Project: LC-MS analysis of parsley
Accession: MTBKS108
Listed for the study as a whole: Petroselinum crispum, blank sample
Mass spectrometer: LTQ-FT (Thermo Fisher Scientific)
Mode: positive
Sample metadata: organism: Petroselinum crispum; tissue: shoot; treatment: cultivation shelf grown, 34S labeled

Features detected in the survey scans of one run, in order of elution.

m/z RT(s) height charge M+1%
781.2229 3143 1.4e5 1 27
849.2490 3148 2.1e5 1 37
637.1791 3150 1.7e5 1 24
1100.1036 3159 3.7e5 1 5
1099.8546 3159 3.3e5 2 95
1100.6040 3159 2.1e5 1 1
880.2851 3159 1.5e5 1 2
1021.3234 3177 2.9e5 1 48
635.1616 3184 1.2e6 1 32
509.1668 3186 3.2e5 1 23
479.1563 3193 1.6e5 1 18
411.0933 3205 1.7e5 1 15
655.1678 3215 5.1e5 1 32
807.2342 3225 3.4e6 1 40
625.1555 3254 2.1e6 1 34
309.0975 3258 2.5e5 1 10
837.2483 3263 3.5e5 1 39
661.2888 3266 2.9e5 1 38
619.2782 3275 1.4e5 1 32
528.3028 3288 3.1e5 1 22
655.1697 3297 1.6e5 1 20
951.3572 3299 2.7e5 1 40
395.0976 3301 2.6e6 1 19
576.1730 3301 9.2e5 - -
1117.2899 3301 5.9e5 1 57
413.1093 3301 2.9e5 1 16
453.1409 3301 2.9e5 - -
789.1925 3301 2.7e5 1 34
1134.3182 3301 1.5e5 1 32
953.2434 3301 1.5e5 1 31
559.1448 3304 4.0e6 1 29
617.1894 3304 3.0e5 - -
577.1773 3308 2.6e5 1 13
597.1037 3310 1.6e5 1 20
631.2788 3333 2.3e5 1 34
655.1468 3345 2.5e5 1 20
634.2156 3347 1.5e6 1 32
1250.4062 3347 2.2e5 1 40
1069.3268 3349 7.0e5 1 53
1233.3772 3349 6.2e5 1 61
453.1394 3352 6.2e6 1 24
617.1884 3352 2.3e6 1 32
471.1509 3352 1.9e6 1 22
905.2764 3352 1.1e6 1 45
309.0978 3354 4.1e5 1 11
435.1306 3354 2.4e5 - -
721.2018 3356 4.4e5 1 26
490.1737 3356 1.4e5 - -
847.2334 3358 2.0e6 1 42
1175.3325 3358 9.6e5 1 57
1011.2834 3358 7.7e5 1 46
1192.3620 3358 1.5e5 1 36
680.3053 3360 2.7e5 1 22
397.1037 3363 2.2e5 - -
396.1016 3370 3.0e6 1 11
1117.2883 3372 4.7e6 1 59
1183.2885 3372 9.9e5 - -
541.1369 3372 9.0e5 1 25
436.1258 3372 6.9e5 - -
377.0884 3372 3.3e5 1 13
576.1736 3374 2.8e6 1 29
789.1903 3376 8.1e6 1 40
559.1463 3376 6.6e6 1 29
953.2417 3376 1.7e6 1 48
604.2066 3376 3.2e5 1 20
395.0891 3376 2.8e5 1 35
395.0968 3378 1.6e7 - -
413.1091 3378 3.5e6 1 18
597.1041 3378 3.1e5 - -
607.1337 3378 1.8e5 1 19
643.1551 3378 1.8e5 - -
397.1041 3380 3.1e5 - -
414.1129 3382 6.1e5 1 3
1184.2932 3382 5.1e5 - -
625.1446 3382 1.5e5 - -
807.2036 3384 1.0e6 1 33
1134.3182 3384 9.4e5 1 49
631.2795 3398 3.3e5 1 30
663.3058 3402 1.5e5 1 26
833.2526 3409 8.1e5 1 42
473.1451 3409 6.5e5 1 24
309.0975 3409 2.7e5 1 14
1191.2884 3419 3.1e5 1 59
651.1572 3439 3.5e5 1 32
305.1022 3468 6.7e5 1 16
490.1717 3468 1.9e5 1 21
309.0971 3471 4.6e5 1 15
735.2136 3482 1.9e6 1 37
663.3036 3482 1.8e6 1 39
559.1459 3492 5.4e5 1 28
801.2260 3517 2.2e5 1 41
735.2147 3525 2.3e5 1 33
645.2930 3538 8.0e5 1 39
765.2271 3538 1.4e5 1 31
559.1454 3550 6.7e5 1 29
395.0979 3550 3.3e5 1 18
576.1729 3550 2.0e5 1 27
645.2907 3600 8.2e6 1 37
683.2526 3602 1.4e5 1 26
1148.6450 3715 2.3e5 2 110
1148.8935 3717 2.8e5 1 8
1149.3937 3717 1.7e5 - -
1112.6236 3726 5.2e5 1 12
1112.3756 3729 4.4e5 2 101
1113.1223 3729 2.9e5 - -
1112.1281 3729 2.1e5 - -
996.5370 3790 2.2e5 2 70
996.2880 3793 1.9e5 2 120
316.2847 3866 5.7e5 1 18
649.3441 3897 1.8e5 1 31
666.3707 3897 1.7e5 1 34
643.2767 3910 3.4e5 1 37
659.2726 3910 1.4e5 1 36
1017.5832 3989 2.5e5 1 7
187.0389 3992 2.1e5 1 8
318.3001 3994 2.9e5 1 15
1017.3335 3997 2.2e5 2 96
1210.1488 4054 1.7e5 2 138
1210.8976 4054 1.7e5 1 4
1210.3972 4057 2.5e5 - -
217.0495 4060 3.9e5 1 9
1003.2827 4138 3.2e5 2 84
1337.0440 4138 2.4e5 3 194
1003.0343 4138 1.9e5 2 177
245.0809 4202 1.4e5 1 13
1092.3138 4227 2.6e5 1 9
1092.0647 4227 2.1e5 2 114
1092.8153 4227 1.5e5 1 3
217.0493 4262 4.6e5 1 8
247.0598 4264 5.9e5 - -
217.0492 4282 2.1e6 1 8
677.3721 4288 2.2e5 1 29
694.3985 4288 1.8e5 1 31
218.0529 4290 1.5e5 - -
387.1802 4335 6.5e5 1 22
404.2068 4335 3.2e5 1 22
790.3805 4335 2.2e5 1 50
425.1363 4335 2.1e5 1 21
811.3094 4335 1.9e5 1 48
469.2791 4360 8.7e5 1 24
504.3165 4360 5.5e5 1 26
325.2372 4360 4.8e5 1 19
525.2459 4360 2.1e5 1 25
487.2901 4362 1.9e5 1 23
253.0855 4373 8.0e6 - -
599.4068 4380 1.5e6 1 37
505.1631 4380 8.9e5 1 29
253.0854 4382 1.0e7 1 13
615.4035 4413 3.1e5 1 40
259.1805 4428 2.8e5 1 15
476.2770 4474 4.2e5 1 24
317.1019 4497 5.2e5 1 14
477.6063 4507 8.5e5 2 57
592.1489 4507 5.2e5 2 73
287.0947 4507 1.9e5 1 14
203.0341 4507 1.5e5 - -
287.0910 4509 1.4e7 1 14
600.1350 4509 1.6e6 2 67
599.6379 4509 1.7e5 - -
573.1751 4510 1.6e6 1 32
735.1904 4510 6.6e5 2 92
287.0950 4514 1.9e5 1 2
535.1965 4522 2.6e5 1 24
746.2812 4522 2.1e5 1 32
518.3239 4535 2.5e5 1 24
220.1695 4547 2.7e5 1 4
220.1693 4560 1.2e6 1 0
439.3310 4560 2.1e5 1 25
220.1692 4564 1.1e6 1 9
489.2851 4611 1.8e5 1 29
518.3238 4613 8.8e5 1 28
273.1961 4639 3.2e5 1 16
1102.8144 4660 6.0e5 1 13
1102.5660 4660 4.2e5 2 122
1103.3156 4663 3.6e5 1 3
1102.3203 4668 1.6e5 - -
478.2924 4681 2.4e6 1 26
599.4098 4688 8.0e5 1 43
341.2114 4690 4.7e5 1 22
359.2220 4690 3.2e5 1 22
637.3798 4731 1.5e5 1 31
655.3898 4733 3.1e5 1 32
672.4165 4733 2.3e5 1 33
478.2919 4761 3.0e6 1 24
234.1850 4795 8.3e5 1 11
532.3488 4828 1.5e5 1 27
497.3113 4830 1.8e5 1 28
520.3390 4867 2.4e6 1 29
583.4142 4901 1.3e6 1 42
482.3247 4906 1.5e5 1 18
517.1861 4910 2.0e5 1 27
450.2862 4946 1.6e5 1 23
433.2589 4951 1.4e6 1 26
471.2156 4951 2.3e5 1 23
952.5974 4955 1.8e5 1 39
355.2274 4957 8.0e5 1 23
373.2382 4957 5.3e5 1 23
411.1947 4957 1.4e5 1 17
520.3386 4962 6.8e6 1 27
1039.6802 4962 2.5e5 1 54
